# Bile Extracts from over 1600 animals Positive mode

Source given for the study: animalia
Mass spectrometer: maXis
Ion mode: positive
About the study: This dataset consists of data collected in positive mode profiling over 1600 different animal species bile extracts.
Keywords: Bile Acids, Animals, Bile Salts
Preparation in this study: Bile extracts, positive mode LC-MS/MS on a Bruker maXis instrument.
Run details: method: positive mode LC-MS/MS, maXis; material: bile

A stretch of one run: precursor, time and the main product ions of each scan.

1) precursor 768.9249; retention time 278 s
148.0791=4  201.1636=4  208.0645=3  215.1800=4  339.2671=5  464.1838=7  464.2809=100  465.2828=29  466.2895=8  482.2948=7  486.2639=3  502.2284=7  504.2759=5  522.2871=9

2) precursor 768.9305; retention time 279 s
339.2654=8  464.2810=100  465.2834=30  466.2850=9  482.2891=6  483.2964=4  486.2589=6  502.2266=8  504.2763=5  522.2889=13  523.2849=5

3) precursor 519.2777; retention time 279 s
126.0257=13  148.0074=56  175.1500=11  201.1669=23  208.0655=10  215.1813=12  339.2715=14  464.2805=91  465.2849=29  466.2822=10  486.2635=100  502.2282=55  503.2332=16  504.2757=23

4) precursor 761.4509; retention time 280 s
148.0034=4  464.1770=4  464.2809=100  465.2822=24  466.2838=9  482.2913=10  486.2630=27  487.2692=6  504.2759=24  505.2758=7  506.2792=3  522.2851=54  523.2891=17  524.2830=6

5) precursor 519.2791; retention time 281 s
126.0254=11  148.0060=67  175.1489=10  201.1625=16  208.0626=13  215.1819=11  339.2696=20  464.2801=85  465.2840=25  486.2623=100  487.2716=12  502.2301=62  503.2329=17  504.2727=22

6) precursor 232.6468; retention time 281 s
105.0744=8  108.0148=8  119.0912=9  126.0253=100  133.1074=12  147.1187=21  159.1221=18  161.1332=14  172.1231=7  173.1373=9  183.1132=8  187.1504=8  197.1361=9  201.1656=11

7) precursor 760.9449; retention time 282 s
339.2702=4  464.2807=100  465.2860=35  466.2814=9  482.2962=14  483.3019=5  486.2601=23  487.2650=9  504.2740=24  505.2791=9  522.2861=61  523.2298=4  523.2928=20  524.2841=6

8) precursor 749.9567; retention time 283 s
339.2715=3  464.2818=100  465.2867=32  466.2859=13  467.2818=3  482.2929=12

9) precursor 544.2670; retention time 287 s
112.0919=3  152.0490=4  153.0157=4  301.9979=3  386.2039=3  508.2522=6  518.1891=4  526.2219=7  526.2605=10  527.2906=3  538.2496=7  541.2639=4  542.2598=7  544.2660=100

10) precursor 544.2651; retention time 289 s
164.1086=2  184.0830=2  286.9559=3  315.1026=2  438.9594=2  444.2936=3  447.2477=2  464.2791=2  526.1885=2  526.2167=4  526.2570=4  527.2816=4  542.2473=3  544.2689=100

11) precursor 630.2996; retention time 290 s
177.1616=5  213.1495=4  215.1751=6  418.2713=8  515.0969=5  538.2540=100  539.2404=20  539.2630=24  540.1251=5  540.2375=11  541.2447=5  542.2272=4  556.2598=22  557.2611=7

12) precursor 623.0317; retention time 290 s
289.9464=6  331.9569=12  351.9590=10  393.9707=24  413.9758=15  415.9703=14  455.9868=23  475.9959=21  477.9902=36  478.9852=7  540.0060=100  541.0054=9  558.0203=34  623.0336=93

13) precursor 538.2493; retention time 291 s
126.0317=2  148.0100=3  184.0650=4  247.2093=2  356.1813=2  379.0007=2  502.2258=7  520.1849=7  520.2355=17  521.1398=2  521.1800=3  521.2433=7  522.2191=2  538.2507=100

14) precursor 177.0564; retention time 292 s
107.0900=5  111.0509=8  121.0363=17  122.0305=7  132.0480=6  149.0268=100  150.0305=11  175.0332=6

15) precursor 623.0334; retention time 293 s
289.9448=7  331.9531=16  351.9611=9  393.9701=24  413.9765=16  415.9669=15  455.9886=19  457.9839=8  475.9965=19  477.9865=38  540.0054=100  541.0101=12  558.0177=30  623.0330=91

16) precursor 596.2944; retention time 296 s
175.1134=5  201.0575=5  367.2171=5  375.1468=5  538.2714=10  544.2727=5  552.2878=5  560.2822=5  578.2698=22  579.2773=5  593.2363=5  594.1824=7  594.2984=7  596.2913=100

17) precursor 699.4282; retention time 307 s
169.0269=3  201.1660=3  226.1246=2  248.8923=3  293.1310=3  303.1344=2  339.1428=3  421.2428=3  468.2359=3  544.2725=3  551.8858=3  554.2456=3  699.4310=100

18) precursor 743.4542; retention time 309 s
109.1059=6  184.0777=17  247.1921=6  352.2017=6  402.1141=6  414.2746=6  486.2417=8  525.2280=6  540.2542=6  544.2692=8  558.0274=6  624.2195=6  647.8184=7  743.4581=100

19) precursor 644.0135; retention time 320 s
184.0722=11  369.1411=11  423.2037=17  441.2202=16  442.2236=9  495.2662=11  553.2585=14  571.2499=16  586.3192=10  641.2229=12  641.3149=100  641.4043=10  642.3224=35  644.0153=14

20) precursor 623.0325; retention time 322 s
289.9439=9  331.9536=14  351.9616=6  393.9717=25  413.9760=18  415.9734=13  455.9889=20  457.9820=6  475.9955=24  477.9865=36  540.0051=100  541.0059=12  558.0186=41  623.0329=90

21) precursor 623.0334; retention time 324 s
331.9536=13  333.9471=6  351.9615=10  393.9727=21  413.9738=15  415.9683=18  455.9872=25  475.9962=26  477.9889=44  539.9182=8  540.0049=98  541.0031=12  558.0167=38  623.0334=100

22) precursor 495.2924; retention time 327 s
141.0005=2  157.1068=4  184.0739=37  188.0698=3  215.0903=2  217.1738=2  220.1910=2  229.1155=2  316.1760=2  355.7703=2  425.2219=2  430.9698=2  493.2838=2  495.2932=100

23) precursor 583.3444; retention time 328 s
130.0799=2  142.0986=2  171.0678=2  199.1057=2  227.1178=2  247.2143=3  271.1465=3  308.0892=2  437.1938=2  580.3087=2  581.2358=2  581.3098=2  581.3679=2  583.3423=100

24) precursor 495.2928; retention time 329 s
104.1166=6  114.0723=6  125.0018=6  145.0982=5  173.0962=5  184.0771=100  185.0775=9  185.1385=5  243.0949=5  329.1304=5  352.1832=5  425.2043=6  493.3196=5  495.2932=51

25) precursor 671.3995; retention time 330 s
129.1031=3  130.0520=3  133.0853=3  187.1084=5  247.2081=3  374.0832=3  437.2015=4  457.0860=3  463.2586=4  514.8312=3  580.3059=4  593.3765=3  669.3748=3  671.4006=100

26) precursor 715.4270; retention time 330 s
116.0770=4  173.1146=5  179.0883=4  184.0781=4  217.1272=5  247.2064=4  338.2232=4  441.3242=4  495.2289=4  622.0309=4  650.2382=4  712.4258=5  713.4481=11  715.4259=100

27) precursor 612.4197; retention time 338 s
111.0557=8  121.0703=8  128.0816=14  149.0976=8  155.0831=13  170.1330=7  184.0797=10  199.1162=9  243.1361=7  247.1775=8  291.2352=7  609.3546=10  610.3102=7  612.4169=100

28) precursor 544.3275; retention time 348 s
98.9919=6  104.1084=29  133.0882=9  184.0751=100  185.0730=4  222.0916=11  361.2274=4  393.2071=4  437.2400=4  469.6539=5  481.2646=4  483.2516=9  525.2835=6  542.2259=5

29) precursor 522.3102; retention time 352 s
104.1101=53  146.9858=29  184.0733=94  313.2639=9  314.2717=20  459.2500=30  460.2455=100  461.2489=32  462.2403=13  478.3136=9  502.3166=9  519.3246=11  520.3308=18  522.3047=15

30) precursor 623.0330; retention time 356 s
274.9317=7  289.9428=10  331.9519=14  351.9628=11  393.9715=24  413.9785=13  415.9759=20  455.9895=23  475.9923=27  477.9915=38  540.0043=100  541.0060=15  558.0137=36  623.0324=89

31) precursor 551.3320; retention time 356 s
133.0871=13  177.1145=15  184.0759=6  191.1076=6  192.1192=5  199.0948=7  222.0923=44  223.0939=10  437.2342=7  481.2524=6  525.2760=7  539.2789=7  549.3063=6  551.3291=100

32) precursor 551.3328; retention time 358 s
133.0880=8  147.0828=2  177.1141=4  191.1081=2  221.1357=2  283.1743=1  393.2080=1  437.2363=2  481.2513=2  525.2922=2  539.2846=2  548.3218=2  548.8203=3  551.3281=100

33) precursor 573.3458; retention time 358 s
102.0703=2  133.0881=9  144.0781=2  147.0849=2  166.0911=2  177.1154=5  313.2721=4  437.2415=2  481.2568=2  525.2894=2  569.3098=2  570.3323=3  570.8378=3  573.3412=100

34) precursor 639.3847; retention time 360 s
133.0888=8  144.0780=2  177.1144=5  188.1040=2  210.1181=1  221.1406=2  481.2609=2  525.2908=1  569.3176=2  613.3353=1  636.3698=3  636.8752=2  637.3607=2  639.3843=100

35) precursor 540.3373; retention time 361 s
133.0889=92  147.0842=24  177.1143=84  221.1399=28  283.1762=32  305.1583=43  349.1835=68  393.2087=67  437.2354=66  481.2589=100  482.2606=24  495.2557=33  525.2854=92  537.3296=22

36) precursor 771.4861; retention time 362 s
769.4740=1  771.4858=100

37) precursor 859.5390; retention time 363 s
857.5137=1  859.5396=100

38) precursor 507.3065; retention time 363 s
133.0894=6  147.0810=4  177.1139=3  184.0740=4  191.1102=3  273.2219=1  349.1857=2  437.2342=3  451.2241=1  481.2632=2  504.2961=4  504.7922=3  505.3041=2  507.3021=100

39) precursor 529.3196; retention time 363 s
133.0890=9  147.0830=3  177.1160=4  191.1069=2  231.1814=1  275.2029=2  393.2106=2  437.2326=2  481.2644=3  525.2850=2  526.3135=3  526.8074=3  527.3220=1  529.3152=100

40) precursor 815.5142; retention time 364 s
184.0754=3  813.5020=4  815.5128=100

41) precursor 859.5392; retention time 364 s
857.5192=4  859.5424=100

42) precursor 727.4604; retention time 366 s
184.0767=1  725.4454=38  727.4598=100

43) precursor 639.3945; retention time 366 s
637.3911=100

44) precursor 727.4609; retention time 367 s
184.0731=2  724.4228=2  725.2997=3  725.4461=54  727.4592=100

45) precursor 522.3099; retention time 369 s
104.1114=7  121.0683=7  133.0882=9  147.0814=3  165.0925=4  177.1146=5  184.0743=40  233.1906=7  407.2083=3  481.2607=3  519.3036=6  519.8019=7  520.3192=5  522.3071=100

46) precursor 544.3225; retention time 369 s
121.0662=10  133.0888=19  147.0816=7  177.1142=14  221.1377=7  233.1915=13  277.2140=6  289.2152=7  305.1536=6  437.2382=7  525.2711=7  541.3140=7  541.8171=8  544.3204=100

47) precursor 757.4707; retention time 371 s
757.4711=100

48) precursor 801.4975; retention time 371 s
685.3897=1  801.4979=100

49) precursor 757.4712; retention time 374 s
757.4713=100

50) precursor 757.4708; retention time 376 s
184.0749=1  757.4695=100

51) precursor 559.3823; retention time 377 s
121.0683=43  133.0896=30  135.0841=7  147.0830=30  149.0981=10  163.1140=7  165.0932=22  177.1139=11  209.1176=7  233.1909=100  234.1939=19  247.2051=7  277.2162=47  278.2185=10

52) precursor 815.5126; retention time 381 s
341.3055=1  813.4988=1  815.5131=100

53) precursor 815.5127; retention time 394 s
184.0762=1  306.1765=1  306.6775=1  328.1903=1  815.5129=100

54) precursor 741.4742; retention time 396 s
741.4750=100

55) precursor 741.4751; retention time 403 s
741.4750=100

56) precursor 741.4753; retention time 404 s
741.4758=100

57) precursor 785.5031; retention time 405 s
184.0752=10  185.0779=1  291.1750=1  785.5027=100

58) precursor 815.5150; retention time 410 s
184.0759=18  185.0826=1  813.5010=9  815.5144=100

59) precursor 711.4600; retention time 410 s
184.0724=1  653.4241=1  709.4313=1  711.4608=100

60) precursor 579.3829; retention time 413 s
171.0679=1  199.1012=1  215.0925=1  303.1446=1  303.1820=1  465.2413=1  577.3669=1  579.3800=100

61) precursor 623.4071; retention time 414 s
331.9503=2  351.9595=1  393.9708=4  413.9776=2  415.9746=2  455.9925=3  475.9910=4  477.9865=7  478.9767=1  540.0068=17  541.0131=3  558.0168=5  621.3900=1  623.4072=100

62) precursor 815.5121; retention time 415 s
125.0077=1  184.0750=18  185.0871=1  812.5214=1  813.3863=1  813.4961=4  815.5143=100

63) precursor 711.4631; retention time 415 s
106.0569=1  177.1314=1  179.0732=1  184.0800=1  185.0784=1  389.2635=2  419.2701=1  596.3629=1  653.4255=1  708.4028=2  709.3604=2  709.4090=3  709.4548=2  711.4634=100

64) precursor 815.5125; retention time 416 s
184.0262=1  184.0755=22  185.0800=1  813.4960=3  815.5146=100

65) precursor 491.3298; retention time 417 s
127.0374=35  139.0391=36  155.0363=22  171.0620=25  188.0690=42  199.0587=45  215.0861=33  243.0928=32  246.0740=26  337.1650=100  365.1516=40  377.1848=35  381.1815=22  405.1882=22

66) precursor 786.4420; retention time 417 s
184.0748=100  185.0778=6  639.4053=8  786.4422=37

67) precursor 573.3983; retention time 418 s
121.0674=42  133.0869=29  135.0837=11  147.0836=31  149.1022=15  163.1109=18  165.0911=21  177.1156=10  209.1187=14  247.2085=100  248.2104=21  275.2368=10  291.2312=48  292.2370=12

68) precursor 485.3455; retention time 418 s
121.0678=95  133.0889=22  135.0822=23  147.0837=45  149.1005=27  163.1104=11  165.0937=26  209.1186=15  247.2062=100  248.2167=17  291.1709=12  291.2346=28  292.2291=18  359.1910=11

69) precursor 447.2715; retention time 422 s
101.0644=1  102.0531=1  111.0136=2  121.0661=2  139.0390=1  152.0044=2  155.0364=3  155.0708=2  169.0587=2  293.1377=3  321.1352=7  361.1653=2  409.2343=1  447.2707=100

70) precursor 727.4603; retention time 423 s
184.0745=1  725.4778=12  727.4606=100

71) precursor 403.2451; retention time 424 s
105.0363=3  115.9666=3  121.0663=3  145.0696=3  174.9540=5  184.0712=9  207.0591=4  233.0653=6  264.2625=7  277.0530=3  277.0990=16  341.2346=3  395.2310=3  403.2440=100

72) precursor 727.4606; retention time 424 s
184.0753=1  725.4794=17  727.4594=100

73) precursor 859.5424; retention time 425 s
184.0751=4  291.2326=1  299.1320=1  389.1899=1  389.2688=6  489.0868=3  491.0799=3  727.4442=2  855.5273=2  856.4855=1  857.3314=1  857.4415=4  857.5637=24  859.5419=100

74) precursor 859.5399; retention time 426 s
184.0782=2  389.2632=2  390.2644=1  489.0000=1  489.0816=2  490.0800=1  491.0734=1  727.4719=2  855.4613=1  857.3876=2  857.5655=31  859.5420=100

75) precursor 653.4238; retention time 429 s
149.0598=1  199.0943=1  215.0966=1  215.1358=1  349.2158=2  375.2471=2  376.2294=1  507.2632=1  507.3286=3  508.3370=1  650.3833=1  650.4493=2  651.4084=15  653.4249=100

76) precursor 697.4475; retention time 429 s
184.0775=2  215.1257=1  375.2108=2  551.3657=3  552.3376=1  639.4040=3  640.4158=1  653.3822=5  654.3873=2  694.4344=2  694.4590=2  695.2784=2  695.4305=23  697.4487=100

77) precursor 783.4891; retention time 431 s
184.0751=100  741.4415=12  742.4471=5  781.4785=7  783.4911=96

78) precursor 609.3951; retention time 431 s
149.0624=1  155.0796=1  215.1323=2  243.1223=1  247.2074=1  325.2111=1  331.1818=1  331.2193=1  333.2354=1  463.2965=1  565.3359=1  606.3973=1  607.3785=13  609.3960=100

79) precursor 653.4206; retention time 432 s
184.0711=1  199.0923=1  291.2339=1  305.2303=1  349.2060=2  375.2378=2  507.3339=3  609.3599=8  610.3585=2  611.3425=1  650.4276=2  650.4846=1  651.4075=30  653.4231=100

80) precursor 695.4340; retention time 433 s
595.3873=1  653.2029=1  653.2628=1  653.3893=22  654.2811=1  654.3881=7  655.3935=2  656.3765=1  693.4343=2  695.4367=100

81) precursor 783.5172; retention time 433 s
184.0752=88  185.0799=4  781.4762=5  783.5187=100

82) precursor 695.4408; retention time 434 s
595.3893=2  653.3844=20  654.3906=7  655.3984=2  693.4191=4  695.4431=100

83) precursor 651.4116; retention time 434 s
551.3483=2  609.3600=26  610.3655=8  611.3666=1  649.4025=2  651.4130=100

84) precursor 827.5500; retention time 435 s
184.0740=4  771.4219=1  771.4774=2  772.4671=1  823.4195=1  823.5016=1  823.5431=1  824.5295=1  825.4840=2  827.5493=100

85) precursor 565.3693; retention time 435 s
127.0390=1  155.0722=2  171.0667=1  184.0752=2  199.0873=1  425.2213=1  495.2591=1  521.2272=1  521.3040=12  522.3101=4  523.3121=1  562.3798=1  563.3638=26  565.3694=100

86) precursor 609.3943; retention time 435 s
565.3344=21  566.3365=7  607.4088=100  609.3962=62

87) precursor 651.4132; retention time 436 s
551.3532=2  609.3616=30  610.3640=10  611.3704=2  649.3960=3  651.4178=100

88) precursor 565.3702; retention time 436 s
521.3080=17  522.3094=6  563.3882=100  565.3702=56

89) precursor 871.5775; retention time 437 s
149.0630=3  175.0851=1  184.0774=3  191.1057=1  375.2303=1  749.5112=1  753.5936=1  815.4852=2  815.5244=2  816.5200=1  868.5696=1  869.5103=1  869.5684=2  871.5726=100

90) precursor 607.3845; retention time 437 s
507.3270=3  565.3342=44  566.3367=13  567.3384=3  605.3591=2  607.3894=100

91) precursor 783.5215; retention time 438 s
184.0753=51  727.4592=2  783.5215=100
